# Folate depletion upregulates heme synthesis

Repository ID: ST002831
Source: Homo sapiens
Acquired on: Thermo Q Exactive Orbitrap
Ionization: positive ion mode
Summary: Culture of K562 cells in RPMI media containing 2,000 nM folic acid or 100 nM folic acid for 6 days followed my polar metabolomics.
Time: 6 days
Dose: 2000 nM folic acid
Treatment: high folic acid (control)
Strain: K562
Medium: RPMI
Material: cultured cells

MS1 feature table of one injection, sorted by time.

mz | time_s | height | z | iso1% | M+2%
114.055 | 239 | 2.4e5 | - | - | -
329.098 | 239 | 2.2e5 | - | - | -
158.154 | 239 | 1.8e5 | - | - | -
160.061 | 239 | 1.5e5 | - | - | -
331.114 | 239 | 1.5e5 | - | - | -
258.098 | 239 | 1.4e5 | - | - | -
216.106 | 241 | 1.3e6 | 1 | 13 | -
292.103 | 241 | 6.2e5 | - | - | -
143.062 | 241 | 6.0e5 | - | - | -
240.142 | 241 | 1.5e5 | - | - | -
146.045 | 241 | 1.5e5 | - | - | -
229.097 | 241 | 1.3e5 | - | - | -
252.108 | 243 | 1.5e6 | 1 | 10 | -
213.087 | 243 | 1.2e6 | - | - | -
274.103 | 243 | 5.6e5 | - | - | -
138.066 | 243 | 1.5e5 | - | - | -
324.119 | 243 | 1.2e5 | - | - | -
180.066 | 245 | 1.7e6 | - | - | -
227.103 | 245 | 1.4e6 | - | - | -
162.040 | 245 | 9.6e5 | - | - | -
233.066 | 245 | 4.7e5 | - | - | -
233.113 | 245 | 4.3e5 | - | - | -
422.093 | 245 | 4.1e5 | - | - | -
212.103 | 245 | 4.0e5 | - | - | -
185.100 | 245 | 3.9e5 | - | - | -
179.093 | 245 | 3.5e5 | - | - | -
294.072 | 245 | 3.1e5 | - | - | -
304.103 | 245 | 3.0e5 | - | - | -
200.103 | 245 | 2.9e5 | - | - | -
195.077 | 245 | 2.5e5 | - | - | -
116.034 | 245 | 2.2e5 | - | - | -
115.050 | 245 | 2.1e5 | - | - | -
303.071 | 245 | 1.7e5 | - | - | -
282.059 | 245 | 1.7e5 | - | - | -
278.123 | 245 | 1.3e5 | - | - | -
267.098 | 245 | 1.2e5 | - | - | -
284.060 | 245 | 1.2e5 | - | - | -
251.000 | 245 | 1.2e5 | - | - | -
95.024 | 247 | 1.3e6 | - | - | -
184.024 | 247 | 8.8e5 | - | - | -
295.140 | 247 | 7.0e5 | - | - | -
206.103 | 247 | 5.5e5 | - | - | -
139.087 | 247 | 4.4e5 | - | - | -
234.061 | 247 | 3.8e5 | - | - | -
113.035 | 247 | 2.9e5 | - | - | -
339.264 | 247 | 2.8e5 | - | - | -
370.125 | 247 | 2.2e5 | - | - | -
199.061 | 247 | 2.2e5 | - | - | -
320.098 | 247 | 2.0e5 | - | - | -
157.091 | 247 | 2.0e5 | - | - | -
260.124 | 247 | 1.9e5 | - | - | -
235.081 | 247 | 1.9e5 | - | - | -
226.180 | 247 | 1.8e5 | - | - | -
189.059 | 247 | 1.8e5 | - | - | -
158.095 | 247 | 1.8e5 | - | - | -
790.623 | 247 | 1.4e5 | - | - | -
181.050 | 247 | 1.4e5 | - | - | -
348.093 | 247 | 1.3e5 | - | - | -
214.083 | 247 | 1.2e5 | - | - | -
105.063 | 250 | 1.4e6 | - | - | -
314.092 | 250 | 1.3e6 | - | - | -
343.064 | 250 | 1.2e6 | - | - | -
87.052 | 250 | 1.1e6 | - | - | -
178.071 | 250 | 7.4e5 | - | - | -
302.071 | 250 | 7.4e5 | - | - | -
164.034 | 250 | 6.1e5 | - | - | -
330.102 | 250 | 5.6e5 | - | - | -
275.074 | 250 | 4.0e5 | - | - | -
138.055 | 250 | 3.6e5 | - | - | -
321.129 | 250 | 3.0e5 | - | - | -
209.056 | 250 | 2.6e5 | - | - | -
202.035 | 250 | 2.5e5 | - | - | -
298.150 | 250 | 2.3e5 | - | - | -
301.074 | 250 | 2.2e5 | - | - | -
251.088 | 250 | 2.2e5 | - | - | -
331.002 | 250 | 2.1e5 | - | - | -
266.077 | 250 | 2.0e5 | - | - | -
206.066 | 250 | 1.7e5 | - | - | -
180.079 | 250 | 1.7e5 | - | - | -
774.636 | 250 | 1.5e5 | - | - | -
196.109 | 250 | 1.4e5 | - | - | -
347.108 | 250 | 1.2e5 | - | - | -
181.071 | 252 | 1.0e6 | - | - | -
163.060 | 252 | 1.0e6 | - | - | -
414.178 | 252 | 9.0e5 | - | - | -
149.045 | 252 | 7.7e5 | - | - | -
307.026 | 252 | 4.6e5 | - | - | -
386.146 | 252 | 4.3e5 | - | - | -
255.050 | 252 | 3.9e5 | - | - | -
391.102 | 252 | 2.8e5 | - | - | -
413.182 | 252 | 2.2e5 | - | - | -
251.066 | 252 | 1.8e5 | - | - | -
113.023 | 252 | 1.4e5 | - | - | -
433.331 | 252 | 1.4e5 | - | - | -
368.135 | 252 | 1.4e5 | - | - | -
103.039 | 252 | 1.4e5 | - | - | -
298.054 | 252 | 1.1e5 | - | - | -
182.045 | 254 | 1.7e6 | 1 | 9 | -
329.050 | 254 | 1.2e6 | - | - | -
242.066 | 254 | 1.2e6 | - | - | -
